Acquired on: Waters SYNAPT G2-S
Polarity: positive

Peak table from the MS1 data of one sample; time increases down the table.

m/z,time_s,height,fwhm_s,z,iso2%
367.820,233,2.6e2,56,-,-
235.169,233,2.4e2,25,-,-
280.906,233,2.4e2,76,-,-
418.770,233,2.3e2,41,-,-
469.787,233,2.2e2,51,-,-
116.974,233,2.2e2,79,-,-
186.923,233,2.0e2,28,-,-
286.920,238,4.4e2,112,-,-
412.762,238,3.2e2,95,-,-
310.872,238,3.1e2,28,-,-
375.814,238,3.1e2,48,-,-
336.863,238,3.0e2,68,-,-
292.856,238,2.9e2,31,-,-
370.053,238,2.9e2,67,-,-
387.837,238,2.5e2,61,-,-
273.855,238,2.4e2,44,-,-
245.894,241,8.7e2,373,-,-
185.886,241,5.8e2,199,-,-
179.990,241,4.8e2,143,-,-
348.886,241,4.5e2,87,-,-
396.794,241,3.6e2,84,-,-
223.907,241,3.6e2,288,-,-
391.809,241,3.1e2,23,-,-
194.935,241,3.0e2,56,-,-
101.964,241,2.7e2,117,-,-
408.826,241,2.7e2,20,-,-
418.879,241,2.6e2,92,-,-
281.867,241,2.5e2,49,-,-
325.866,241,2.5e2,72,-,-
213.923,241,2.0e2,44,-,-
359.842,241,1.8e2,35,-,-
136.931,246,6.3e2,136,-,-
206.902,246,4.6e2,28,-,-
200.925,246,2.7e2,56,-,-
401.807,249,4.1e2,120,-,-
179.915,249,3.4e2,44,-,-
437.818,249,2.8e2,43,-,-
318.861,249,2.8e2,20,-,-
198.939,249,2.5e2,31,-,-
407.786,249,2.2e2,59,-,-
262.922,254,3.6e2,33,-,-
222.960,254,3.5e2,76,-,-
181.986,254,3.5e2,95,-,-
156.077,254,3.1e2,104,-,-
256.928,254,3.1e2,31,-,-
208.134,254,1.8e2,28,-,-
173.870,257,3.6e2,207,-,-
480.781,257,1.7e2,28,-,-
114.972,261,4.5e2,56,-,-
255.878,261,3.7e2,56,-,-
469.795,261,2.8e2,71,-,-
152.922,261,2.5e2,36,-,-
198.905,261,2.4e2,20,-,-
424.893,261,2.2e2,36,-,-
425.831,261,2.2e2,36,-,-
323.838,261,2.2e2,56,-,-
149.907,266,1.5e3,435,-,-
227.089,266,9.7e2,31,-,-
267.875,266,7.6e2,120,-,-
357.845,266,7.4e2,43,-,-
149.025,266,6.9e2,28,-,-
183.099,266,5.2e2,36,-,-
318.854,266,4.4e2,96,-,-
207.905,266,4.4e2,161,-,-
211.096,266,4.2e2,23,-,-
379.791,266,3.7e2,48,-,-
248.884,266,3.6e2,44,-,-
235.873,266,3.3e2,36,-,-
185.928,266,3.0e2,120,-,-
197.911,266,2.1e2,87,-,-
229.891,266,2.0e2,28,-,-
325.841,266,1.9e2,25,-,-
399.801,269,6.8e2,136,1,-
392.816,269,6.7e2,48,-,-
269.911,269,5.9e2,23,-,-
345.853,269,5.1e2,68,-,-
219.056,269,4.4e2,40,-,-
264.861,269,4.1e2,71,-,-
289.856,269,4.0e2,84,-,-
419.775,269,2.9e2,44,-,-
409.788,269,2.7e2,87,-,-
168.926,269,2.3e2,28,-,-
208.910,269,1.5e2,36,-,-
157.084,274,1.3e3,31,-,-
348.069,274,8.2e2,168,-,-
439.103,274,5.2e2,28,-,-
173.932,274,4.4e2,43,-,-
193.931,274,3.4e2,172,-,-
470.798,274,3.1e2,140,-,-
276.922,274,2.6e2,36,-,-
403.808,274,2.2e2,48,-,-
467.797,274,1.9e2,49,-,-
282.904,277,7.7e2,184,-,-
385.838,277,5.5e2,33,-,-
340.843,277,4.3e2,48,-,-
411.758,277,3.3e2,40,-,-
260.887,277,3.2e2,53,-,-
302.890,277,2.8e2,72,-,-
407.826,277,2.5e2,28,-,-
537.780,277,2.5e2,68,-,-
332.850,277,2.2e2,40,-,-
386.800,277,1.7e2,25,-,-
181.934,282,7.0e2,28,-,-
267.878,282,6.3e2,41,-,-
270.917,282,5.2e2,59,-,-
216.942,282,2.7e2,61,-,-
786.155,282,2.7e2,23,-,-
208.133,282,1.7e2,20,-,-
367.833,285,6.6e2,72,-,-
414.268,285,5.7e2,132,-,-
183.096,285,5.4e2,23,-,-
126.972,285,5.1e2,96,-,-
375.845,285,4.9e2,25,-,-
258.883,285,4.0e2,33,-,-
131.968,285,3.5e2,51,-,-
247.897,285,3.3e2,33,-,-
203.053,285,2.8e2,36,-,-
375.812,285,2.7e2,20,-,-
227.884,289,5.4e2,84,-,-
211.093,289,5.3e2,69,-,-
439.098,289,3.1e2,40,-,-
376.855,289,2.7e2,56,-,-
309.868,294,5.7e2,59,-,-
227.091,294,4.1e2,40,-,-
391.816,294,3.1e2,61,-,-
246.892,294,3.0e2,51,-,-
341.839,294,2.6e2,25,-,-
201.111,294,2.6e2,28,-,-
385.807,294,2.5e2,53,-,-
332.947,294,2.2e2,36,-,-
428.035,294,2.1e2,64,-,-
319.818,294,1.9e2,56,-,-
456.762,294,1.8e2,33,-,-
463.774,294,1.5e2,36,-,-
335.168,297,8.8e2,49,-,-
360.886,297,6.3e2,91,-,-
241.881,297,5.0e2,68,-,-
239.874,297,4.5e2,84,-,-
243.884,297,4.1e2,68,-,-
271.115,297,3.3e2,56,-,-
110.009,297,2.2e2,92,-,-
188.919,297,1.8e2,35,-,-
114.092,302,9.6e2,36,-,-
123.056,302,7.1e2,176,-,-
297.875,302,4.4e2,104,-,-
360.889,302,3.7e2,35,-,-
215.088,302,3.5e2,48,-,-
309.857,302,3.5e2,104,-,-
210.112,302,2.7e2,64,-,-
462.771,302,2.0e2,28,-,-
486.761,302,1.8e2,31,-,-
335.859,305,6.6e2,36,-,-
308.863,305,5.6e2,64,-,-
213.889,305,5.0e2,56,-,-
192.939,305,4.7e2,100,-,-
447.808,305,3.3e2,59,-,-
331.839,305,3.0e2,33,-,-
219.860,305,2.8e2,59,-,-
424.897,305,2.6e2,56,-,-
386.847,305,2.5e2,56,-,-
336.857,305,2.3e2,56,-,-
363.820,305,2.2e2,25,-,-
263.868,305,2.2e2,28,-,-
387.809,305,1.9e2,84,-,-
194.906,305,1.7e2,25,-,-
292.899,310,8.6e2,96,-,-
246.860,310,6.1e2,20,-,-
396.788,310,4.2e2,36,-,-
179.917,310,3.5e2,168,-,-
242.885,310,3.4e2,188,-,-
311.840,310,2.4e2,36,-,-
268.876,310,2.1e2,40,-,-
225.110,313,1.7e3,84,1,-
407.819,313,5.6e2,117,-,-
412.798,313,4.4e2,97,-,-
518.320,313,3.8e2,40,-,-
198.940,313,3.3e2,143,-,-
319.846,313,2.9e2,53,-,-
144.983,313,2.8e2,36,-,-
186.924,313,2.7e2,56,-,-
376.861,313,2.5e2,56,-,-
405.849,313,2.2e2,53,-,-
195.886,313,1.8e2,40,-,-
367.828,317,6.4e2,99,1,-
138.989,317,3.1e2,104,-,-
286.884,317,3.0e2,68,-,-
152.980,317,2.9e2,92,-,-
470.800,317,2.6e2,40,-,-
195.124,317,2.4e2,33,-,-
475.809,317,2.2e2,48,-,-
131.930,317,2.1e2,40,-,-
237.938,317,2.0e2,41,-,-
132.904,317,2.0e2,23,-,-
131.951,317,2.0e2,28,-,-
231.120,322,7.2e2,59,-,-
247.892,322,6.6e2,79,-,-
236.936,322,6.3e2,23,-,-
209.931,322,5.4e2,120,-,-
314.878,322,5.0e2,72,-,-
396.792,322,3.8e2,56,-,-
336.862,322,3.4e2,79,-,-
179.066,322,3.4e2,33,-,-
418.775,322,3.4e2,33,-,-
317.819,322,3.3e2,59,-,-
422.854,322,3.0e2,100,-,-
273.857,322,2.7e2,48,-,-
469.793,322,2.6e2,40,-,-
193.918,322,2.5e2,36,-,-
256.929,322,2.5e2,64,-,-
251.901,322,2.4e2,36,-,-
158.097,325,9.3e2,44,-,-
179.991,325,6.9e2,89,-,-
295.867,325,5.3e2,23,-,-
291.859,325,4.7e2,40,-,-
439.794,325,4.6e2,56,-,-
217.857,325,4.0e2,68,-,-
496.338,325,3.4e2,96,-,-
168.922,325,3.4e2,53,-,-
133.087,325,3.3e2,31,-,-
114.092,325,2.8e2,49,-,-
112.053,325,2.3e2,33,-,-
392.820,330,5.7e2,20,-,-
127.040,330,4.3e2,112,-,-
311.834,330,4.3e2,40,-,-
224.128,330,3.3e2,40,-,-
226.911,330,3.0e2,72,-,-
377.851,330,2.8e2,59,-,-
338.865,330,2.7e2,68,-,-
492.779,330,2.5e2,40,-,-
352.833,330,2.2e2,33,-,-
546.731,330,1.9e2,36,-,-
264.902,330,1.8e2,25,-,-
140.960,333,9.8e2,48,-,-
255.878,333,2.7e2,99,-,-
341.838,333,2.5e2,36,-,-
185.928,333,2.5e2,31,-,-
403.804,333,2.1e2,44,-,-
267.875,338,8.1e2,72,-,-
241.886,338,7.6e2,31,-,-
347.855,338,7.4e2,15,-,-
236.939,338,6.7e2,100,-,-
379.192,338,6.4e2,48,-,-
281.862,338,3.7e2,40,-,-
407.789,338,2.5e2,44,-,-
260.883,338,2.2e2,33,-,-
194.907,338,2.0e2,28,-,-
191.932,341,5.4e2,44,-,-
295.837,341,5.1e2,53,-,-
414.264,341,4.9e2,36,-,-
318.862,341,4.5e2,20,-,-
223.094,341,3.5e2,44,-,-
193.931,341,3.3e2,44,-,-
181.987,341,3.1e2,36,-,-
203.052,341,2.9e2,28,-,-
382.832,341,2.5e2,36,-,-
349.818,341,1.8e2,40,-,-
339.834,345,5.8e2,180,-,-
429.240,345,4.8e2,156,-,-
178.123,345,4.0e2,156,-,-
235.046,345,3.5e2,99,-,-
166.035,345,3.5e2,105,-,-
411.797,345,3.1e2,76,-,-
302.889,345,2.7e2,72,-,-
196.887,345,2.6e2,40,-,-
202.894,345,2.6e2,56,-,-
425.792,345,2.1e2,33,-,-
269.876,350,4.2e2,31,-,-
156.962,350,4.0e2,120,-,-
339.827,350,3.6e2,72,-,-
114.964,350,3.4e2,31,-,-
269.916,350,2.9e2,40,-,-
131.971,350,2.7e2,28,-,-
381.818,350,2.4e2,20,-,-
152.922,350,2.3e2,76,-,-
224.125,350,1.7e2,28,-,-
213.109,353,1.3e3,43,-,-
213.890,353,4.7e2,23,-,-
392.813,353,4.2e2,23,-,-
229.142,353,3.4e2,69,-,-
324.830,353,3.2e2,53,-,-
332.848,353,3.0e2,44,-,-
186.923,353,2.8e2,56,-,-
179.063,353,2.5e2,44,-,-
317.816,353,2.5e2,36,-,-
305.869,353,1.9e2,40,-,-
184.887,358,1.4e3,448,-,-
192.948,358,1.2e3,249,-,-
171.099,358,5.0e2,48,-,-
379.819,358,4.5e2,49,-,-
324.834,358,4.2e2,127,-,-
262.865,358,3.9e2,25,-,-
370.836,358,2.8e2,140,-,-
552.750,358,2.8e2,68,-,-
484.764,358,2.6e2,104,-,-
417.812,358,2.6e2,181,-,-
303.033,358,2.2e2,41,-,-
363.863,361,5.6e2,56,-,-
399.806,361,3.2e2,25,-,-
168.917,361,3.2e2,112,-,-
469.789,361,3.2e2,35,-,-
174.938,361,2.3e2,56,-,-
309.937,366,5.1e2,284,-,-
330.850,366,3.8e2,124,-,-
310.868,366,3.8e2,81,-,-
308.874,366,3.8e2,61,-,-
259.115,366,3.3e2,16,-,-
269.871,366,3.2e2,51,-,-
245.137,366,3.0e2,25,-,-
391.812,366,2.7e2,25,-,-
173.870,366,2.6e2,71,-,-
173.931,369,6.0e2,68,-,-
318.856,369,4.8e2,15,-,-
402.812,369,3.6e2,40,-,-
217.893,369,3.5e2,64,-,-
229.892,369,3.4e2,48,-,-
241.102,369,3.1e2,36,-,-
207.985,369,3.0e2,180,-,-
246.889,369,3.0e2,61,-,-
157.044,369,2.3e2,48,-,-
408.788,369,2.0e2,48,-,-
348.887,373,5.1e2,160,-,-
209.936,373,3.6e2,33,-,-
270.917,373,3.6e2,56,-,-
280.864,373,3.3e2,36,-,-
235.096,373,3.1e2,48,-,-
165.922,373,3.1e2,188,-,-
197.049,373,2.9e2,41,-,-
264.900,373,2.6e2,76,-,-
437.821,373,2.6e2,100,-,-
379.830,373,2.5e2,43,-,-
434.779,373,2.1e2,44,-,-
290.858,378,1.1e3,292,-,-
117.935,378,5.5e2,221,-,-
257.884,378,5.1e2,28,-,-
340.836,378,3.5e2,68,-,-
385.275,378,3.5e2,40,-,-
386.844,378,3.1e2,44,-,-
203.066,378,3.0e2,23,-,-
211.094,378,2.6e2,48,-,-
261.131,378,2.6e2,44,-,-
130.009,378,2.5e2,20,-,-
266.914,378,2.4e2,20,-,-
164.930,378,2.3e2,92,-,-
292.095,378,2.3e2,28,-,-
215.889,378,2.1e2,28,-,-
218.928,381,1.1e3,356,-,-
241.883,381,6.6e2,69,-,-
469.792,381,4.3e2,23,-,-
314.879,381,3.7e2,56,-,-
104.009,381,3.4e2,48,-,-
241.105,381,3.0e2,31,-,-
136.062,386,9.9e2,220,-,-
133.086,386,4.7e2,56,-,-
331.844,386,4.6e2,241,-,-
196.912,386,4.0e2,84,-,-
101.965,386,2.9e2,36,-,-
193.941,386,2.0e2,20,-,-
262.860,389,7.3e2,241,-,-
217.860,389,7.2e2,175,-,-
291.862,389,3.6e2,68,-,-
464.773,389,1.9e2,40,-,-
213.111,394,4.8e2,31,-,-
399.797,394,4.6e2,84,-,-
229.139,394,4.6e2,12,-,-
239.875,394,4.3e2,40,-,-
375.846,394,3.8e2,20,-,-
423.217,397,7.4e2,40,-,-
188.938,397,6.4e2,295,-,-
251.128,397,5.3e2,36,-,-
401.238,397,5.2e2,36,-,-
234.900,397,3.6e2,64,-,-
281.103,397,3.3e2,40,-,-
319.849,397,3.0e2,44,-,-
181.986,397,2.7e2,36,-,-
216.130,401,1.0e3,36,-,-
384.771,401,7.9e2,40,-,-
251.125,401,5.7e2,48,-,-
314.845,401,4.3e2,64,-,-
397.797,401,3.6e2,53,-,-
218.909,401,1.9e2,20,-,-
401.803,406,4.0e2,44,-,-
251.905,406,3.8e2,48,-,-
396.792,406,3.6e2,64,-,-
281.096,406,3.2e2,48,-,-
379.791,406,2.8e2,56,-,-
260.885,406,2.8e2,92,-,-
131.931,406,2.6e2,96,-,-
361.819,406,2.1e2,28,-,-
199.094,409,4.3e2,40,-,-
258.889,409,4.1e2,59,-,-
419.779,409,3.8e2,72,-,-
224.128,409,3.3e2,48,-,-
243.884,409,3.1e2,31,-,-
152.980,409,2.6e2,36,-,-
193.918,409,2.6e2,43,-,-
177.127,409,2.4e2,41,-,-
216.941,409,2.4e2,31,-,-
194.118,414,1.7e3,36,-,-
209.942,414,4.8e2,135,-,-
213.890,414,4.2e2,96,-,-
